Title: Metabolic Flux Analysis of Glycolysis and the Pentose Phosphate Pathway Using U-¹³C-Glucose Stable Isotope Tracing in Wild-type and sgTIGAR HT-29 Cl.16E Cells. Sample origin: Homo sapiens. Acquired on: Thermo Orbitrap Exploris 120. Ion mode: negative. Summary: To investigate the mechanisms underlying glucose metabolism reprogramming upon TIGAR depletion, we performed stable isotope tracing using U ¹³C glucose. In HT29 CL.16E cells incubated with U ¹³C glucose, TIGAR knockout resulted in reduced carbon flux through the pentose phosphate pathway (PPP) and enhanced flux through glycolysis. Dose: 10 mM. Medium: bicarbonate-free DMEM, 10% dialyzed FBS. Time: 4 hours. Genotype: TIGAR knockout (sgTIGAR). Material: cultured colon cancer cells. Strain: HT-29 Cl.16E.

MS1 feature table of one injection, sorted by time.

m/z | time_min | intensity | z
755.1351 | 4.13 | 2.3e5 | -
283.0664 | 4.13 | 2.0e5 | -
652.1032 | 4.13 | 1.9e5 | -
134.8947 | 4.14 | 1.4e6 | -
89.0244 | 4.14 | 1.1e6 | -
118.0510 | 4.14 | 9.9e5 | -
133.0143 | 4.14 | 5.3e5 | -
374.0367 | 4.14 | 5.1e5 | -
505.1062 | 4.14 | 4.4e5 | -
630.1207 | 4.14 | 3.5e5 | -
115.0037 | 4.14 | 2.3e5 | -
771.0628 | 4.14 | 2.3e5 | -
106.9809 | 4.14 | 2.2e5 | -
223.9327 | 4.14 | 1.9e5 | -
886.2048 | 4.14 | 1.7e5 | -
92.0345 | 4.14 | 8.3e5 | -
230.0783 | 4.14 | 2.3e5 | -
560.9854 | 4.14 | 1.8e5 | -
380.0915 | 4.14 | 1.8e5 | -
268.0939 | 4.15 | 1.7e5 | -
447.1500 | 4.15 | 8.9e5 | -
89.0437 | 4.15 | 6.5e5 | -
90.0471 | 4.15 | 6.5e5 | -
209.1547 | 4.15 | 5.2e5 | 1
114.0561 | 4.15 | 4.7e5 | 1
272.0073 | 4.15 | 4.7e5 | -
564.9972 | 4.15 | 2.5e5 | -
253.1446 | 4.15 | 2.2e5 | -
442.1332 | 4.15 | 6.5e5 | -
440.0293 | 4.15 | 3.5e5 | -
424.0555 | 4.15 | 3.0e5 | -
593.0807 | 4.15 | 2.8e5 | -
587.0260 | 4.15 | 2.6e5 | -
602.9999 | 4.15 | 2.2e5 | -
119.9761 | 4.15 | 2.2e5 | -
571.0518 | 4.15 | 1.8e5 | -
130.0622 | 4.16 | 1.7e6 | 1
293.0328 | 4.16 | 9.1e5 | 1
112.0517 | 4.16 | 7.9e5 | -
364.0919 | 4.16 | 7.9e5 | 1
299.0876 | 4.16 | 4.4e5 | -
116.0717 | 4.16 | 3.9e5 | -
446.0843 | 4.16 | 2.8e5 | -
599.1355 | 4.16 | 2.4e5 | -
609.0547 | 4.16 | 2.3e5 | -
286.0400 | 4.16 | 2.2e5 | -
183.0663 | 4.16 | 2.1e5 | -
615.1093 | 4.16 | 1.9e5 | -
283.1137 | 4.16 | 1.8e6 | 1
92.0345 | 4.16 | 7.5e5 | -
77.0155 | 4.16 | 6.3e5 | -
442.1679 | 4.16 | 4.2e5 | -
224.9589 | 4.16 | 3.1e5 | -
181.9660 | 4.16 | 2.2e5 | -
188.0208 | 4.16 | 2.0e5 | -
244.1019 | 4.16 | 1.9e5 | -
215.0398 | 4.17 | 6.0e5 | -
347.0750 | 4.17 | 5.2e5 | -
212.0653 | 4.17 | 4.2e5 | -
275.0540 | 4.17 | 3.2e5 | -
299.0650 | 4.17 | 2.1e5 | -
173.0180 | 4.17 | 1.9e5 | -
349.0720 | 4.17 | 1.8e5 | -
281.0215 | 4.17 | 4.9e5 | -
287.0763 | 4.17 | 3.3e5 | -
385.1308 | 4.17 | 2.6e5 | -
380.1141 | 4.17 | 1.9e5 | -
374.0940 | 4.18 | 7.4e5 | 1
116.9286 | 4.18 | 5.4e5 | -
224.0209 | 4.18 | 2.7e5 | -
220.0075 | 4.18 | 2.6e5 | -
366.1213 | 4.18 | 1.9e5 | -
441.1935 | 4.18 | 1.5e6 | -
239.0772 | 4.18 | 1.3e6 | -
149.0456 | 4.18 | 1.1e6 | 1
146.9660 | 4.18 | 8.4e5 | -
311.0984 | 4.18 | 6.1e5 | -
161.0456 | 4.18 | 5.0e5 | -
358.1355 | 4.18 | 3.4e5 | -
167.0657 | 4.18 | 3.0e5 | -
101.0244 | 4.18 | 2.9e5 | -
154.9474 | 4.18 | 2.5e5 | -
119.0350 | 4.18 | 2.4e5 | -
165.0404 | 4.18 | 2.1e5 | -
113.0244 | 4.18 | 2.0e5 | -
160.9355 | 4.18 | 1.9e5 | -
436.1767 | 4.19 | 1.3e6 | -
159.0023 | 4.19 | 1.2e6 | -
400.1313 | 4.19 | 1.1e6 | -
276.0701 | 4.19 | 1.1e6 | -
280.0835 | 4.19 | 7.6e5 | -
85.0043 | 4.19 | 5.2e5 | -
271.0912 | 4.19 | 4.2e5 | -
158.0435 | 4.19 | 4.0e5 | -
219.0024 | 4.19 | 3.8e5 | -
460.1672 | 4.19 | 3.4e5 | -
178.0066 | 4.19 | 3.2e5 | -
341.0941 | 4.19 | 1.5e6 | -
201.0255 | 4.19 | 1.4e6 | -
215.0649 | 4.19 | 1.3e6 | -
482.1343 | 4.19 | 1.2e6 | -
646.1405 | 4.19 | 9.1e5 | -
176.0096 | 4.19 | 7.7e5 | -
260.0883 | 4.19 | 7.3e5 | -
229.0806 | 4.19 | 5.8e5 | -
119.0170 | 4.19 | 3.9e5 | -
521.0744 | 4.19 | 3.4e5 | -
560.1027 | 4.19 | 3.4e5 | -
230.0646 | 4.19 | 3.1e5 | -
669.1065 | 4.20 | 1.8e6 | -
751.1095 | 4.20 | 1.6e6 | -
833.1128 | 4.20 | 1.1e6 | -
626.0434 | 4.20 | 8.0e5 | -
583.0688 | 4.20 | 7.5e5 | -
337.0597 | 4.20 | 6.9e5 | -
708.0463 | 4.20 | 6.7e5 | -
544.0405 | 4.20 | 5.1e5 | -
462.0374 | 4.20 | 3.7e5 | -
767.0831 | 4.20 | 2.4e5 | -
173.0535 | 4.20 | 9.8e5 | -
485.0030 | 4.20 | 9.2e5 | -
403.0001 | 4.20 | 8.2e5 | -
665.0721 | 4.20 | 7.3e5 | -
419.0628 | 4.20 | 6.4e5 | -
76.8974 | 4.20 | 5.0e5 | -
813.0153 | 4.20 | 1.3e6 | -
1020.0848 | 4.20 | 1.0e6 | -
345.0155 | 4.20 | 8.0e5 | -
223.0278 | 4.20 | 7.2e5 | -
895.0183 | 4.21 | 7.8e5 | -
554.0401 | 4.21 | 1.6e6 | -
70.4491 | 4.22 | 1.7e6 | -
127.0013 | 4.22 | 1.3e6 | -
88.6722 | 4.22 | 1.0e6 | -
282.9757 | 4.22 | 9.7e5 | -
76.2561 | 4.22 | 7.1e5 | -
690.9938 | 4.22 | 1.7e6 | -
537.0167 | 4.22 | 1.5e6 | -
291.0074 | 4.22 | 1.5e6 | -
118.9695 | 4.22 | 7.8e5 | -
855.0001 | 4.22 | 7.6e5 | -
117.2581 | 4.22 | 5.7e5 | -
619.0194 | 4.23 | 1.6e6 | -
920.5473 | 4.23 | 1.5e6 | -
198.9755 | 4.23 | 9.6e5 | -
692.9908 | 4.23 | 9.1e5 | -
106.7838 | 4.23 | 1.3e6 | -
364.9787 | 4.23 | 1.0e6 | -
444.9847 | 4.24 | 1.6e6 | -
606.8567 | 4.24 | 9.4e5 | -
716.0210 | 4.24 | 9.3e5 | -
158.2600 | 4.24 | 5.9e5 | -
373.0104 | 4.24 | 1.5e6 | -
800.0493 | 4.24 | 1.3e6 | -
772.9970 | 4.24 | 9.8e5 | -
76.2561 | 4.24 | 7.6e5 | -
306.0207 | 4.24 | 7.4e5 | -
269.7176 | 4.24 | 6.1e5 | -
701.0224 | 4.25 | 1.4e6 | -
96.7571 | 4.25 | 8.5e5 | -
447.0349 | 4.25 | 7.5e5 | -
891.0249 | 4.26 | 1.4e6 | -
124.0016 | 4.26 | 1.1e6 | -
882.0519 | 4.26 | 8.6e5 | -
137.7590 | 4.26 | 7.6e5 | -
550.9966 | 4.26 | 6.8e5 | -
1014.5306 | 4.26 | 1.7e6 | -
552.0213 | 4.26 | 8.5e5 | -
879.5459 | 4.26 | 8.4e5 | -
716.0628 | 4.26 | 8.1e5 | -
203.0740 | 4.27 | 1.3e6 | -
390.0337 | 4.27 | 1.2e6 | -
472.0369 | 4.27 | 9.8e5 | -
879.0154 | 4.27 | 8.2e5 | -
106.7838 | 4.27 | 1.2e6 | -
740.0028 | 4.27 | 1.1e6 | -
76.2560 | 4.27 | 7.2e5 | -
305.0129 | 4.28 | 1.6e6 | -
904.0087 | 4.28 | 1.6e6 | -
1045.0552 | 4.28 | 8.5e5 | -
158.2600 | 4.28 | 5.6e5 | -
1043.5514 | 4.29 | 1.6e6 | -
70.4491 | 4.29 | 1.6e6 | -
715.0700 | 4.29 | 8.7e5 | -
714.9975 | 4.29 | 8.6e5 | -
973.5293 | 4.30 | 1.4e6 | -
657.9996 | 4.30 | 1.1e6 | -
198.9755 | 4.30 | 7.2e5 | -
716.0209 | 4.30 | 6.6e5 | -
528.9844 | 4.30 | 5.5e5 | -
76.2561 | 4.30 | 5.9e5 | -
846.0400 | 4.31 | 1.0e6 | -
591.0245 | 4.31 | 9.0e5 | -
209.0043 | 4.31 | 6.1e5 | -
305.0402 | 4.31 | 5.6e5 | -
518.0277 | 4.31 | 1.8e6 | -
1015.0320 | 4.31 | 5.9e5 | -
354.0215 | 4.32 | 1.4e6 | -
387.0131 | 4.32 | 1.4e6 | -
283.0285 | 4.32 | 8.4e5 | -
928.0426 | 4.32 | 6.0e5 | -
427.0187 | 4.32 | 1.2e6 | -
469.0071 | 4.32 | 1.1e6 | -
223.0129 | 4.32 | 1.0e6 | -
74.0247 | 4.32 | 7.4e5 | -
822.0059 | 4.33 | 1.6e6 | 1
932.5281 | 4.33 | 1.2e6 | -
683.0371 | 4.33 | 4.7e5 | -
850.0230 | 4.33 | 1.1e6 | -
1026.0098 | 4.33 | 9.2e5 | -
895.0182 | 4.33 | 9.2e5 | -
944.5086 | 4.33 | 7.1e5 | -
732.0160 | 4.33 | 6.9e5 | -
82.1116 | 4.33 | 2.7e5 | -
225.9945 | 4.34 | 6.3e5 | -
636.0097 | 4.34 | 5.8e5 | -
986.0114 | 4.35 | 1.5e6 | 1
91.2231 | 4.35 | 2.6e5 | -
410.9872 | 4.35 | 1.7e6 | -
263.0125 | 4.35 | 7.6e5 | -
903.5071 | 4.35 | 6.1e5 | -
606.8640 | 4.35 | 3.9e5 | -
892.0272 | 4.35 | 3.8e5 | -
492.9903 | 4.36 | 1.6e6 | -
905.0104 | 4.36 | 4.9e5 | -
282.9757 | 4.36 | 4.4e5 | -
241.0929 | 4.36 | 4.0e5 | -
529.0379 | 4.36 | 3.5e5 | -
485.0032 | 4.36 | 1.1e6 | -
223.0272 | 4.36 | 6.4e5 | -
365.0314 | 4.36 | 6.3e5 | -
862.0041 | 4.37 | 1.0e6 | -
780.5031 | 4.37 | 6.2e5 | -
223.0129 | 4.37 | 5.3e5 | -
305.0396 | 4.37 | 3.9e5 | -
944.0071 | 4.37 | 1.3e6 | -
403.0001 | 4.37 | 9.4e5 | -
697.9971 | 4.37 | 3.8e5 | -
141.0141 | 4.38 | 1.4e6 | -
1037.9902 | 4.38 | 4.9e5 | -
1015.0329 | 4.38 | 2.9e5 | -
141.0219 | 4.38 | 1.4e6 | -
780.0007 | 4.38 | 8.7e5 | -
387.0133 | 4.38 | 6.2e5 | -
306.0332 | 4.38 | 2.4e5 | -
783.0255 | 4.38 | 2.3e5 | -
341.1088 | 4.38 | 1.7e6 | -
345.0154 | 4.38 | 1.3e6 | -
862.5058 | 4.38 | 6.2e5 | -
955.9875 | 4.38 | 6.0e5 | -
650.0128 | 4.38 | 5.8e5 | -
423.1120 | 4.38 | 5.2e5 | -
933.0288 | 4.38 | 3.8e5 | -
850.5241 | 4.38 | 1.9e5 | -
509.0215 | 4.39 | 1.8e6 | 1
996.9892 | 4.39 | 6.9e5 | -
472.0036 | 4.39 | 5.6e5 | -
554.0069 | 4.39 | 5.3e5 | -
874.4865 | 4.39 | 3.7e5 | -
96.7571 | 4.39 | 1.8e5 | -
832.9831 | 4.39 | 8.1e5 | 1
914.9864 | 4.39 | 6.3e5 | -
751.4821 | 4.39 | 3.9e5 | -
997.4908 | 4.39 | 3.2e5 | -
945.0092 | 4.39 | 2.0e5 | -
493.9943 | 4.39 | 1.9e5 | -
791.9818 | 4.40 | 8.2e5 | 1
1000.9819 | 4.40 | 2.7e5 | -
698.4992 | 4.40 | 2.0e5 | -
992.9948 | 4.40 | 1.9e5 | -
1008.9693 | 4.40 | 7.8e5 | -
873.9845 | 4.40 | 6.6e5 | -
709.9784 | 4.40 | 3.8e5 | -
143.0217 | 4.41 | 1.2e6 | -
885.9652 | 4.41 | 4.2e5 | -
792.4830 | 4.41 | 3.2e5 | 2
120.0316 | 4.41 | 3.0e5 | -
149.0455 | 4.41 | 2.4e5 | -
143.0235 | 4.41 | 1.7e5 | -
143.9914 | 4.41 | 1.2e6 | -
99.0063 | 4.41 | 5.9e5 | -
754.9735 | 4.41 | 4.4e5 | -
967.9683 | 4.41 | 4.1e5 | -
141.0242 | 4.41 | 2.6e5 | -
633.0696 | 4.41 | 2.5e5 | -
963.9747 | 4.41 | 2.2e5 | -
1020.9505 | 4.41 | 2.2e5 | -
968.4697 | 4.41 | 2.1e5 | -
750.9801 | 4.42 | 5.2e5 | -
305.0141 | 4.42 | 4.1e5 | -
956.4888 | 4.42 | 2.9e5 | -
845.4650 | 4.42 | 2.6e5 | -
780.5024 | 4.42 | 2.3e5 | -
975.9548 | 4.42 | 2.1e5 | -
881.9719 | 4.42 | 1.9e5 | -
926.9668 | 4.42 | 7.3e5 | 1
130.0874 | 4.42 | 5.0e5 | -
833.4848 | 4.42 | 3.5e5 | -
840.9698 | 4.42 | 3.2e5 | -
918.9798 | 4.42 | 3.2e5 | -
246.9811 | 4.42 | 1.8e5 | -
746.9863 | 4.42 | 1.7e5 | -
390.0005 | 4.43 | 5.8e5 | -
168.9893 | 4.43 | 5.8e5 | -
74.0247 | 4.43 | 4.7e5 | -
656.0568 | 4.43 | 3.8e5 | -
860.9949 | 4.43 | 3.0e5 | -
203.0231 | 4.43 | 2.6e5 | -
668.9770 | 4.43 | 2.1e5 | -
167.0657 | 4.43 | 1.8e5 | -
92.0345 | 4.43 | 3.9e5 | -
799.9687 | 4.43 | 2.0e5 | -
202.0289 | 4.43 | 1.7e5 | -
307.9975 | 4.43 | 5.4e5 | -
738.0600 | 4.43 | 3.7e5 | -
574.0538 | 4.43 | 3.5e5 | -
836.9763 | 4.43 | 3.4e5 | -
1032.9307 | 4.43 | 2.7e5 | -
938.9479 | 4.43 | 2.5e5 | -
927.4679 | 4.43 | 2.4e5 | -
934.9539 | 4.43 | 2.1e5 | -
200.0540 | 4.44 | 1.7e6 | -
235.9736 | 4.44 | 2.4e5 | -
130.0510 | 4.44 | 2.0e5 | -
897.9461 | 4.44 | 2.0e5 | -
942.9405 | 4.44 | 1.8e5 | -
246.0417 | 4.44 | 1.5e6 | 1
844.9637 | 4.44 | 5.9e5 | 1
410.0479 | 4.44 | 3.6e5 | -
803.9626 | 4.44 | 3.5e5 | -
590.9675 | 4.44 | 2.5e5 | -
721.9591 | 4.44 | 1.9e5 | -
164.0387 | 4.45 | 1.6e6 | -
492.0509 | 4.45 | 4.5e5 | -
979.9486 | 4.45 | 1.9e5 | 2
143.9914 | 4.45 | 1.7e6 | -
758.9669 | 4.45 | 3.0e5 | -
852.9510 | 4.45 | 2.8e5 | -
305.0789 | 4.45 | 1.9e5 | -
672.9705 | 4.46 | 4.1e5 | -
259.0911 | 4.46 | 2.5e5 | -
249.0163 | 4.46 | 6.1e5 | -
85.0043 | 4.46 | 3.5e5 | -
203.0285 | 4.47 | 9.9e5 | -
221.0307 | 4.47 | 7.1e5 | 1
164.0387 | 4.47 | 1.2e6 | -
201.0255 | 4.47 | 1.2e6 | -
119.0170 | 4.47 | 8.9e5 | -
696.9890 | 4.47 | 3.1e5 | -
290.0882 | 4.47 | 2.1e5 | -
762.9607 | 4.48 | 2.9e5 | -
134.0472 | 4.48 | 2.7e5 | -
614.9859 | 4.48 | 2.2e5 | -
680.9577 | 4.49 | 2.1e5 | -
195.0509 | 4.50 | 4.3e5 | -
223.0278 | 4.50 | 5.2e5 | -
116.9286 | 4.50 | 4.3e5 | -
165.0404 | 4.51 | 3.6e5 | -
112.0517 | 4.51 | 5.4e5 | -
154.9474 | 4.52 | 5.6e5 | -
172.9579 | 4.52 | 3.6e5 | -
130.0874 | 4.52 | 3.4e5 | -
156.0278 | 4.52 | 1.6e6 | -
88.0404 | 4.52 | 5.9e5 | -
76.0314 | 4.52 | 5.2e5 | -
119.0170 | 4.52 | 4.4e5 | -
672.0076 | 4.52 | 3.4e5 | 1
754.0106 | 4.52 | 3.1e5 | 1
141.0209 | 4.52 | 2.4e5 | -
171.0384 | 4.52 | 2.1e5 | -
836.0139 | 4.52 | 1.9e5 | -
196.9943 | 4.52 | 5.6e5 | -
89.0244 | 4.52 | 4.5e5 | -
484.0401 | 4.52 | 4.4e5 | 1
170.0572 | 4.52 | 4.0e5 | -
648.0463 | 4.52 | 3.1e5 | 1
590.0045 | 4.52 | 2.3e5 | -
566.0433 | 4.53 | 4.3e5 | 1
92.0345 | 4.53 | 3.1e5 | -
769.0214 | 4.53 | 2.1e5 | -
524.0328 | 4.53 | 1.7e5 | -
320.0340 | 4.53 | 7.3e5 | 1
402.0370 | 4.53 | 6.8e5 | 1
221.0307 | 4.53 | 4.9e5 | 1
238.0309 | 4.53 | 4.4e5 | -
499.0510 | 4.53 | 3.1e5 | 1
581.0540 | 4.53 | 2.7e5 | 1
663.0571 | 4.53 | 2.5e5 | -
687.0184 | 4.53 | 2.1e5 | 1
171.0387 | 4.54 | 1.4e6 | 1
116.9286 | 4.54 | 9.6e5 | -
417.0480 | 4.54 | 3.7e5 | 1
215.0650 | 4.54 | 3.2e5 | -
134.0473 | 4.54 | 2.9e5 | 1
249.0163 | 4.54 | 2.1e5 | -
154.9474 | 4.54 | 1.5e6 | -
159.0023 | 4.54 | 1.0e6 | -
172.9579 | 4.54 | 9.3e5 | -
196.9943 | 4.54 | 8.4e5 | -
128.0353 | 4.54 | 7.5e5 | -
